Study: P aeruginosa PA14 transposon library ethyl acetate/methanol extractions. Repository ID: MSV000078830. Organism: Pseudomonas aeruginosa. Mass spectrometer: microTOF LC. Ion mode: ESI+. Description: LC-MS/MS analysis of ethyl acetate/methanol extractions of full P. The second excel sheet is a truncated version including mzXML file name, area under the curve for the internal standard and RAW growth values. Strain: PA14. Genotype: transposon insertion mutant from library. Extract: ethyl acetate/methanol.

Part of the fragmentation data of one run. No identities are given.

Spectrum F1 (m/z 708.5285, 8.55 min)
383.1348 : 18.96, 439.1964 : 28.03, 441.2046 : 13.18, 495.2678 : 100.00, 496.2635 : 25.56, 551.3261 : 42.58, 607.3888 : 45.34, 608.3926 : 23.62, 663.4620 : 35.99, 664.4514 : 17.03

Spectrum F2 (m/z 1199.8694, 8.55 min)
537.3961 : 100.00, 538.3997 : 24.41, 539.3978 : 7.92, 685.4387 : 13.37, 686.4445 : 4.54

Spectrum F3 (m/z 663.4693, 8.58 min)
307.1161 : 7.49, 383.1421 : 31.96, 384.1348 : 8.15, 439.2039 : 64.01, 440.2035 : 17.65, 495.2662 : 100.00, 496.2746 : 35.69, 551.3277 : 66.31, 552.3317 : 37.57, 607.3907 : 32.23

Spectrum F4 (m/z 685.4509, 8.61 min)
171.1258 : 100.00, 260.1605 : 74.36, 309.1191 : 58.99, 426.7722 : 64.10, 440.2216 : 48.72, 441.2126 : 74.36, 495.2621 : 58.99, 496.3221 : 84.63, 538.4256 : 71.81

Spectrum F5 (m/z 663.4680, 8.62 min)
327.0733 : 15.19, 383.1447 : 24.73, 439.1993 : 57.91, 440.2035 : 46.00, 495.2710 : 100.00, 496.2708 : 24.07, 551.3279 : 90.23, 552.3316 : 23.43, 607.3991 : 36.01, 608.3906 : 15.19

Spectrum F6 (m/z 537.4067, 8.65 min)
120.0163 : 60.46, 143.0117 : 100.00, 145.0080 : 44.17, 171.1506 : 44.17, 264.2681 : 67.42, 277.1771 : 90.67, 285.1500 : 58.13, 370.2245 : 55.80, 385.2754 : 62.79, 481.2623 : 62.79

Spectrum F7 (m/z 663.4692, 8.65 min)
327.0798 : 21.31, 383.1381 : 34.86, 439.2042 : 56.64, 440.2130 : 28.81, 495.2652 : 100.00, 496.2643 : 27.86, 551.3290 : 57.86, 552.3313 : 26.88, 607.3901 : 18.16, 608.4011 : 15.01

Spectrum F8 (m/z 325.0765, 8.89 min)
90.0333 : 10.30, 137.0680 : 10.00, 142.9274 : 8.53, 146.0311 : 20.59, 172.0422 : 100.00, 180.0459 : 14.71, 181.0624 : 12.06, 190.0296 : 41.19, 205.0418 : 9.70, 264.0808 : 9.41
